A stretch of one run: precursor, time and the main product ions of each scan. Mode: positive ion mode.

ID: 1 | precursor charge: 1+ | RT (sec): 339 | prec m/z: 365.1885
# ProductMz	Int. (%)
95.0867	5.55
116.9730	4.88
123.1183	4.68
173.0131	5.71
174.9921	6.02
177.0079	5.91
189.0086	7.35
279.1042	12.70
281.1195	27.83
282.1255	4.95
283.1343	9.03
297.1200	8.33
299.1297	26.39
300.1346	4.11
301.1141	4.32
301.1458	100.00
302.1483	17.68
303.1470	14.78
303.2321	9.37
319.1565	98.58
320.1589	20.67
321.1637	10.67
324.1676	7.60
337.1660	10.51
339.1735	6.29
342.1784	6.59
347.2996	4.75

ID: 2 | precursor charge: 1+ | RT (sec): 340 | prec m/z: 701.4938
# ProductMz	Int. (%)
90.9771	43.77
327.2268	89.26
328.2301	20.12
373.2323	100.00
374.2356	22.38

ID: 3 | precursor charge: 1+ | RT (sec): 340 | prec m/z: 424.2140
# ProductMz	Int. (%)
89.0603	6.76
335.1665	28.56
336.1765	7.32
337.1822	100.00
338.1856	28.39
339.1837	5.99
353.1762	7.64
355.1929	83.30
356.1959	25.61

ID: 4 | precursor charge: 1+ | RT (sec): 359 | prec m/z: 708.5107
# ProductMz	Int. (%)
89.0610	23.25
95.0172	11.93
115.0767	8.40
117.0923	8.12
133.0876	11.91
147.0491	13.65
383.1416	25.68
384.1487	4.58
439.2029	51.61
440.2054	15.36
495.2651	100.00
496.2693	42.80
551.3286	57.03
552.3296	16.93
607.3900	52.20
608.3949	28.91
663.4529	47.80
664.4531	27.61

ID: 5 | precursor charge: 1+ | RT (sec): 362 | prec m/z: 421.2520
# ProductMz	Int. (%)
89.0611	6.71
149.0256	12.12
174.9924	6.82
177.0075	6.11
189.0053	11.66
335.1662	16.96
337.1814	20.61
339.1981	14.48
341.2045	6.16
353.1814	6.46
355.1939	21.70
357.2085	100.00
358.2122	20.12
359.2112	14.76
375.2184	41.80
376.2220	15.54
377.2278	10.20

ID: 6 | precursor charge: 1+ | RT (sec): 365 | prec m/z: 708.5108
# ProductMz	Int. (%)
327.0772	9.77
383.1402	26.86
384.1432	8.00
439.2028	54.49
440.2061	17.68
495.2654	100.00
496.2687	38.70
497.2723	4.36
551.3279	46.97
552.3313	21.48
607.3904	46.02
608.3937	24.65
609.3976	4.32
663.4529	38.23
664.4564	23.05
665.4603	4.19

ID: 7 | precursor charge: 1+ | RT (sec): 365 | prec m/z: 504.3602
# ProductMz	Int. (%)
89.0607	5.29
235.0518	24.78
236.0586	4.02
291.1147	46.46
292.1220	10.57
311.2991	4.17
347.1769	100.00
348.1804	23.47
403.2391	41.99
404.2519	15.65
459.3011	26.10
460.3088	9.86
504.3669	4.44

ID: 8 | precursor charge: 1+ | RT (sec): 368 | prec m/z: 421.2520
# ProductMz	Int. (%)
89.0602	23.39
116.9736	4.29
133.0872	5.95
173.0120	4.62
174.9920	5.69
185.0132	4.59
189.0083	12.94
199.0294	4.37
203.1370	4.12
335.1725	27.15
337.1872	20.06
339.2043	13.60
355.1989	28.30
356.2001	5.14
357.2082	100.00
358.2116	22.44
359.2090	22.23
375.2169	41.55
376.2250	11.16
377.2270	13.61

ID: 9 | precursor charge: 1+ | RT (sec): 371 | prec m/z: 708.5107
# ProductMz	Int. (%)
89.0603	6.45
327.0836	10.78
383.1410	27.83
384.1452	7.71
439.2029	53.17
440.2062	16.69
495.2654	100.00
496.2689	37.45
551.3279	51.51
552.3323	23.19
607.3908	51.90
608.3945	26.78
663.4526	43.48
664.4563	27.61
665.4726	4.86

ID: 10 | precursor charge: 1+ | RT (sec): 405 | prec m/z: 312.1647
# ProductMz	Int. (%)
81.0713	5.51
83.0870	6.73
85.0773	7.26
89.0611	78.42
91.0547	79.59
95.0870	17.52
97.1027	6.41
123.0817	4.88
123.1195	5.11
133.0860	62.94
149.0251	28.05
233.8096	4.55
239.1485	100.00
240.1554	8.42
267.1483	18.44
271.1711	5.37
277.2198	5.55

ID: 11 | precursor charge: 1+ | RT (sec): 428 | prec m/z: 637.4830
# ProductMz	Int. (%)
177.1302	12.85
191.1097	14.78
219.1037	5.62
233.1900	56.10
234.1961	8.76
237.1142	4.81
273.1875	4.56
275.1693	4.05
293.1587	9.11
295.1689	23.36
349.2159	18.80
351.2345	4.50
367.2327	4.24
395.2276	4.79
405.3049	4.17
433.2741	18.23
451.2919	5.75
563.4078	22.75
564.4246	15.49
581.4240	5.24
591.4866	5.12
619.4710	100.00
620.4756	57.71
621.4872	5.38

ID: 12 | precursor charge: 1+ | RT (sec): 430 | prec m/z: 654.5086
# ProductMz	Int. (%)
132.1459	4.35
177.1290	5.12
233.1898	28.39
273.1879	5.88
293.1592	5.33
295.1419	4.18
295.1721	10.55
339.1606	4.05
349.2232	8.67
351.2339	4.07
395.2257	6.74
405.3074	4.28
433.2794	6.04
490.8889	4.54
563.4171	8.83
564.4191	7.43
581.4250	6.83
619.4726	100.00
620.4758	51.90
637.4932	6.70
638.4894	6.39

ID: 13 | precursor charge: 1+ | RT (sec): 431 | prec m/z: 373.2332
# ProductMz	Int. (%)
90.9771	59.96
327.2268	100.00
328.2353	27.29
329.2415	4.06

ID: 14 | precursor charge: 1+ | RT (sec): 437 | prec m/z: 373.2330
# ProductMz	Int. (%)
90.9781	61.91
327.2268	100.00
328.2311	20.64
373.2365	22.08

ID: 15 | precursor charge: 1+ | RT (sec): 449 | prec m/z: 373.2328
# ProductMz	Int. (%)
90.9771	59.86
327.1925	5.28
327.2267	100.00
328.2296	19.07

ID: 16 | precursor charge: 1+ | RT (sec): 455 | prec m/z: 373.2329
# ProductMz	Int. (%)
85.0772	4.59
90.9772	62.79
327.2268	100.00
328.2307	37.72
373.2371	26.90

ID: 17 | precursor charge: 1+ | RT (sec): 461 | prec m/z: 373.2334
# ProductMz	Int. (%)
90.9772	73.29
327.1930	6.87
327.2269	100.00
328.2298	26.10

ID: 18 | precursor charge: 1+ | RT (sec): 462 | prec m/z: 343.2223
# ProductMz	Int. (%)
80.9487	6.61
87.0454	3.35
89.0603	44.21
90.9780	15.03
105.0350	49.39
106.0384	3.73
107.9682	14.79
109.1025	3.32
119.9833	3.34
133.0861	26.76
158.9439	3.77
163.0754	64.70
164.0799	5.25
299.2004	20.59
327.2064	6.98
343.2214	100.00

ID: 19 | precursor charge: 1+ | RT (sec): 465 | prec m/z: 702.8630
# ProductMz	Int. (%)
90.9771	40.41
158.9640	51.22
226.9514	100.00
227.9548	4.59
294.9387	6.20
362.9260	19.52
430.9135	6.30

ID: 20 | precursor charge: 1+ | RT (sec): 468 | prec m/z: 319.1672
# ProductMz	Int. (%)
90.9782	3.85
149.0727	2.47
184.8888	37.65
234.8639	3.22
252.8761	4.29
274.8544	8.09
319.1664	100.00

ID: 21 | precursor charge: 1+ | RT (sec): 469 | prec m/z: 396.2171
# ProductMz	Int. (%)
89.0606	7.20
90.9780	20.08
124.0885	19.49
132.1687	4.49
148.0884	9.20
190.0996	5.52
231.1279	18.16
238.8730	31.84
255.8928	6.54
256.8840	100.00
257.1072	5.28
257.8890	8.09
272.1554	5.59
273.1884	4.71
295.1693	5.96
296.1514	12.07
332.8669	7.83
333.1775	6.21
337.1799	6.52
338.1679	20.12
338.8092	6.72
339.1717	5.15
346.7871	5.70
350.8712	49.12
351.8740	8.28
379.3195	30.52

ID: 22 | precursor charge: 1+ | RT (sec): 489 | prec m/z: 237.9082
# ProductMz	Int. (%)
84.9564	8.52
84.9610	41.89
87.0451	10.82
89.0554	13.49
89.0611	100.00
90.9777	18.42
95.0506	6.07
105.0351	50.44
133.0859	45.46
153.0928	6.36
161.1354	7.52
163.0758	40.01
179.9056	7.51
183.9133	11.23
200.9211	20.45
201.9246	11.73
203.9408	7.10
213.9225	74.71
216.8935	8.56
218.9316	8.59
221.1218	6.54
221.8940	7.15
231.9356	6.39
234.9643	7.98
237.9084	88.87

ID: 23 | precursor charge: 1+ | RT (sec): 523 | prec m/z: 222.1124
# ProductMz	Int. (%)
89.0613	14.84
91.0554	6.52
93.0711	5.69
95.0506	3.59
113.9655	16.75
114.9499	3.36
119.0495	42.02
121.0662	5.91
132.9599	3.78
133.0873	5.27
135.0453	9.77
137.9659	12.38
141.9608	12.78
149.0234	19.90
155.9769	69.48
156.9828	19.79
159.9716	10.83
163.0410	34.01
165.0565	4.90
174.9818	3.74
174.9955	15.98
177.0562	4.75
177.9564	43.48
178.1254	37.89
179.1281	6.61
182.9626	4.07
200.9726	57.28
222.1160	100.00

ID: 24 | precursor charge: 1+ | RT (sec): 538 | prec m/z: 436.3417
# ProductMz	Int. (%)
149.0254	100.00
150.0285	10.09
167.0362	15.73

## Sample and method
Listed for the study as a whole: Homo sapiens, environmental samples
Mass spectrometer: Orbitrap (Q-Exactive)
Preparation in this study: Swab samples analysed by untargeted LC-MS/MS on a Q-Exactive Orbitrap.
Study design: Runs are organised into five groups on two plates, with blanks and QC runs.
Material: swab
Accession: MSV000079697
